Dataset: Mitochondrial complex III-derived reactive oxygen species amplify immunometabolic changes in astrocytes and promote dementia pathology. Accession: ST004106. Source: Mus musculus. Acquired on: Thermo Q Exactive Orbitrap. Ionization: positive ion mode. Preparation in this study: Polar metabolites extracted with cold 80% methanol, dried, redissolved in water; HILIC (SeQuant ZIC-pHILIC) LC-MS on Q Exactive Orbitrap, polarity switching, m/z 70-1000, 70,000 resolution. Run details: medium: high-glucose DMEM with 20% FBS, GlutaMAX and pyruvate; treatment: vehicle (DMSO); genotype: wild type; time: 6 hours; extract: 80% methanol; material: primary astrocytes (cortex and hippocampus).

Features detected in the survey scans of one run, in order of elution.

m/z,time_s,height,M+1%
326.107,677,1.6e5,-
371.086,677,1.2e5,-
291.064,677,1.1e5,-
275.110,677,8.7e4,-
76.020,677,7.8e4,-
842.191,677,7.6e4,-
201.086,677,6.8e4,-
158.096,677,6.5e4,-
142.032,677,6.5e4,-
142.035,677,6.3e4,-
307.082,679,2.9e5,-
124.024,679,2.3e5,-
450.157,679,1.7e5,-
334.124,679,1.5e5,-
306.075,679,1.2e5,-
412.112,679,8.1e4,-
386.112,679,8.0e4,-
227.060,679,8.0e4,-
535.106,679,7.6e4,-
393.068,679,5.5e4,-
181.044,679,5.5e4,-
613.212,680,3.4e5,30
489.194,680,2.6e5,-
519.178,680,2.4e5,24
162.022,680,1.5e5,-
288.118,680,1.1e5,-
144.102,680,6.4e4,-
182.081,680,6.0e4,-
157.074,681,2.0e5,-
233.149,681,1.8e5,-
326.126,681,1.6e5,-
177.087,681,1.4e5,-
471.217,681,1.1e5,-
511.177,681,9.3e4,-
304.161,681,6.8e4,-
166.107,681,6.3e4,-
329.004,681,5.8e4,-
477.113,682,4.3e5,25
329.091,682,3.4e5,31
344.084,682,1.8e5,-
275.171,682,1.6e5,-
432.173,682,1.4e5,-
635.193,682,1.3e5,-
175.082,682,1.1e5,-
454.155,682,1.0e5,-
386.067,682,9.3e4,-
332.144,682,6.2e4,-
475.151,682,5.5e4,-
405.196,682,5.1e4,-
148.070,683,3.1e5,-
556.191,683,2.1e5,-
226.082,683,1.2e5,-
262.150,683,1.2e5,-
250.105,683,9.8e4,-
353.095,683,9.6e4,-
800.195,683,6.4e4,-
148.049,685,2.7e5,-
352.054,685,1.4e5,-
287.063,685,1.2e5,-
289.161,685,1.1e5,-
499.094,685,8.8e4,-
639.119,685,8.7e4,-
353.107,685,7.1e4,-
500.148,685,7.0e4,-
265.102,685,5.0e4,-
131.034,686,3.3e5,-
252.082,686,2.6e5,-
130.044,686,2.2e5,-
230.050,686,2.2e5,-
130.054,686,1.7e5,-
232.081,686,1.4e5,-
418.129,686,1.1e5,-
482.270,686,1.1e5,-
768.121,686,1.0e5,-
99.074,686,9.4e4,-
130.056,686,8.3e4,-
303.177,686,8.0e4,-
271.077,686,7.3e4,-
146.081,686,7.0e4,-
283.121,686,6.7e4,-
258.662,686,3.7e4,-
617.139,687,2.9e5,-
493.123,687,2.8e5,10
189.087,687,2.4e5,-
172.060,687,2.1e5,-
542.164,687,1.0e5,-
593.196,687,1.0e5,-
156.070,687,9.3e4,-
206.048,687,6.3e4,-
76.021,687,6.3e4,-
202.180,688,4.0e5,8
295.113,688,2.8e5,-
332.094,688,2.4e5,-
536.175,688,1.9e5,-
339.064,688,1.7e5,-
170.042,688,1.7e5,-
464.135,688,1.6e5,-
304.099,688,1.4e5,-
365.104,688,1.4e5,-
274.212,688,1.3e5,-
131.047,688,1.2e5,-
88.076,688,1.1e5,-
85.028,688,1.1e5,-
274.103,688,1.0e5,-
121.069,688,8.5e4,-
558.156,688,8.4e4,-
604.149,688,7.2e4,-
155.081,688,6.9e4,-
142.086,688,6.6e4,-
300.118,688,5.9e4,-
457.096,689,4.1e5,28
192.024,689,2.2e5,-
722.193,689,1.8e5,-
226.037,689,1.6e5,-
882.222,689,1.2e5,-
326.030,689,1.2e5,-
86.096,689,1.2e5,-
234.144,689,9.3e4,-
493.108,689,8.7e4,-
359.147,689,6.9e4,-
472.143,689,6.6e4,-
117.102,689,6.0e4,-
597.154,689,5.5e4,-
452.186,691,2.5e5,-
290.170,691,1.9e5,-
474.168,691,1.8e5,-
179.092,691,1.5e5,-
211.056,691,1.4e5,-
479.078,691,1.1e5,-
904.201,691,9.0e4,-
515.104,691,8.1e4,-
139.086,691,6.8e4,-
218.149,691,6.5e4,-
619.106,691,6.5e4,-
276.155,691,6.3e4,-
172.096,691,5.3e4,-
387.094,691,3.7e4,-
575.141,692,3.0e5,18
736.209,692,1.6e5,-
162.063,692,1.3e5,-
305.101,692,8.6e4,-
137.082,692,6.7e4,-
127.086,692,6.0e4,-
156.102,692,5.8e4,-
324.128,693,3.7e5,-
168.032,693,3.5e5,-
162.085,693,3.1e5,-
436.143,693,1.8e5,-
471.125,693,1.5e5,-
252.053,693,1.5e5,-
206.102,693,1.3e5,-
884.187,693,1.1e5,-
333.095,693,9.6e4,-
414.160,693,9.6e4,-
351.070,693,8.1e4,-
148.040,693,7.9e4,-
80.049,693,6.5e4,-
340.080,693,5.8e4,-
265.111,693,5.7e4,-
348.012,693,5.6e4,-
163.073,694,4.4e5,-
332.038,694,3.1e5,-
213.098,694,3.0e5,-
597.124,694,2.2e5,-
259.113,694,1.5e5,-
261.155,694,1.4e5,-
151.096,694,1.1e5,-
346.110,694,1.1e5,-
353.080,694,1.1e5,-
619.090,694,9.0e4,-
347.228,694,8.7e4,-
373.064,694,5.0e4,-
489.114,695,2.6e5,-
471.111,695,2.5e5,38
214.090,695,2.2e5,-
347.111,695,1.1e5,-
273.144,695,1.1e5,-
373.163,695,1.0e5,-
279.154,695,1.0e5,-
493.093,695,9.9e4,-
227.069,695,6.5e4,-
730.235,695,6.5e4,-
153.066,695,4.9e4,-
248.169,695,4.8e4,-
310.042,695,4.1e4,-
345.114,696,4.4e5,-
323.144,696,1.6e5,-
145.049,696,1.4e5,-
206.040,696,1.4e5,-
240.053,696,1.1e5,-
332.101,696,1.0e5,-
207.081,696,9.8e4,-
491.129,696,9.3e4,-
367.095,696,6.6e4,-
266.098,696,6.5e4,-
145.062,696,6.5e4,-
158.096,696,5.9e4,-
112.039,696,5.3e4,-
451.137,696,4.9e4,-
285.092,696,4.2e4,-
140.070,696,4.2e4,-
172.169,696,3.8e4,-
285.119,698,1.8e5,-
200.032,698,1.2e5,-
144.061,698,7.0e4,-
230.139,698,6.7e4,-
345.126,698,6.6e4,-
186.185,698,6.1e4,-
367.123,698,5.3e4,-
111.079,698,5.3e4,-
333.086,698,5.1e4,-
228.232,698,4.2e4,-
868.867,698,3.9e4,-
513.109,698,3.8e4,-
215.157,698,3.8e4,-
331.147,699,5.2e5,14
225.072,699,4.0e5,-
271.103,699,1.5e5,-
421.111,699,1.4e5,-
293.084,699,1.4e5,-
186.034,699,1.1e5,-
294.090,699,7.4e4,-
532.186,699,5.8e4,-
490.117,699,4.8e4,-
450.119,699,4.7e4,-
367.109,699,4.1e4,-
325.048,700,1.1e5,-
291.129,700,1.0e5,-
347.120,700,8.0e4,-
164.066,700,7.3e4,-
120.055,700,6.2e4,-
166.047,700,5.3e4,-
233.076,700,4.7e4,-
178.108,700,4.5e4,-
303.067,701,2.3e5,-
190.071,701,2.0e5,-
273.119,701,1.7e5,-
238.066,701,1.1e5,-
169.133,701,7.0e4,-
115.050,701,5.1e4,-
272.017,701,4.9e4,-
465.062,701,4.3e4,-
876.879,701,4.1e4,-
178.008,702,4.2e5,-
157.061,702,4.0e5,9
289.051,702,3.4e5,16
74.024,702,2.0e5,-
216.035,702,1.8e5,-
129.066,702,9.7e4,-
272.060,702,7.3e4,-
498.218,702,7.0e4,-
436.104,702,5.2e4,-
212.022,702,4.9e4,-
263.123,702,4.7e4,-
82.048,702,4.5e4,-
125.090,702,4.4e4,-
193.982,702,4.0e4,-
429.075,702,3.9e4,-
119.089,704,5.0e5,-
148.079,704,3.9e5,-
311.033,704,2.5e5,21
241.079,704,1.3e5,-
350.228,704,1.2e5,-
422.088,704,8.6e4,-
257.061,704,7.5e4,-
443.080,704,7.4e4,-
118.090,704,6.9e4,-
181.028,704,6.3e4,-
197.040,704,6.1e4,-
401.043,704,5.6e4,-
259.190,704,4.5e4,-
182.033,704,4.2e4,-
463.097,705,7.7e4,-
339.079,705,5.7e4,-
156.026,705,4.7e4,-
263.087,705,4.6e4,-
147.081,705,4.6e4,-
172.169,705,3.9e4,-
103.086,706,3.8e5,-
232.140,706,2.0e5,-
204.086,706,1.8e5,-
469.114,706,1.5e5,32
408.089,706,1.2e5,-
212.053,706,1.1e5,-
136.075,706,5.8e4,-
135.042,706,5.1e4,-
176.091,706,5.1e4,-
268.092,706,4.9e4,-
422.126,706,4.6e4,-
319.062,706,4.5e4,-
472.138,706,4.4e4,-
102.066,706,4.2e4,-
324.045,706,3.9e4,-
385.003,706,3.9e4,-
177.062,707,1.8e5,-
238.017,707,8.4e4,-
167.055,707,6.6e4,-
118.082,707,6.5e4,-
285.068,707,4.8e4,-
336.077,709,4.1e5,18
364.108,709,5.7e4,-
218.124,709,5.3e4,-
150.112,709,5.1e4,-
341.043,709,4.5e4,-
477.084,709,4.4e4,-
243.037,709,3.8e4,-
227.064,710,2.3e5,-
297.034,710,1.8e5,-
188.055,710,1.2e5,-
105.074,710,8.0e4,-
142.050,710,7.5e4,-
350.092,710,7.4e4,-
215.017,710,7.1e4,-
516.140,710,4.9e4,-
208.019,710,4.6e4,-
120.090,710,4.2e4,-
307.026,710,3.7e4,-
204.134,711,2.7e5,-
147.113,711,2.3e5,-
146.045,711,1.5e5,-
384.114,711,1.2e5,-
100.039,711,7.4e4,-
147.082,711,4.2e4,-
190.097,711,3.8e4,-
351.187,712,1.9e5,-
366.087,712,1.7e5,33
118.050,712,1.6e5,-
226.082,712,1.4e5,-
319.160,712,7.7e4,-
438.053,712,7.3e4,-
206.027,712,6.8e4,-
471.078,712,4.4e4,-
319.015,712,4.3e4,-
233.149,713,4.1e5,10
292.102,713,3.4e5,12
332.094,713,1.3e5,-
391.101,713,1.1e5,-
190.118,713,8.9e4,-
416.071,713,8.4e4,-
97.039,713,8.2e4,-
302.063,713,7.6e4,-
298.101,713,6.1e4,-
281.029,713,5.3e4,-
284.085,713,5.0e4,-
477.097,713,4.2e4,-
158.165,713,4.1e4,-
160.075,715,4.6e5,11
206.152,715,2.3e5,28
261.120,715,1.1e5,-
280.043,715,1.1e5,-
325.092,715,1.0e5,-
156.070,715,9.5e4,-
241.985,715,6.9e4,-
536.212,715,6.2e4,-
120.966,715,4.1e4,-
282.041,715,3.8e4,-
164.008,716,4.8e5,-
276.155,716,3.5e5,13
344.058,716,3.2e5,23
205.035,716,2.2e5,-
169.058,716,2.1e5,-
240.095,716,1.6e5,-
220.003,716,1.6e5,-
305.027,716,1.6e5,-
290.084,716,1.3e5,-
290.145,716,8.5e4,-
216.066,716,8.0e4,-
424.064,716,7.8e4,-
375.053,716,5.0e4,-
282.033,716,4.4e4,-
105.042,717,4.8e5,-
250.051,717,2.0e5,-
299.121,717,1.4e5,-
343.011,717,9.2e4,-
393.297,717,6.0e4,-
383.115,717,6.0e4,-
336.021,717,3.9e4,-
173.021,718,3.8e5,-
177.102,718,2.8e5,-
260.052,718,2.7e5,-
247.140,718,1.7e5,-
198.087,718,1.6e5,-
304.161,718,1.3e5,-
175.119,718,8.1e4,-
327.008,718,7.2e4,-
485.077,718,6.2e4,-
195.003,718,5.6e4,-
289.161,718,5.4e4,-
446.033,718,5.2e4,-
178.058,718,4.8e4,-
205.118,718,4.4e4,-
268.102,720,3.6e5,11
304.087,720,1.3e5,-
185.990,720,1.1e5,-
245.056,720,1.1e5,-
314.095,720,1.1e5,-
265.043,720,1.1e5,-
285.043,720,7.9e4,-
257.074,720,7.1e4,-
98.984,720,5.3e4,-
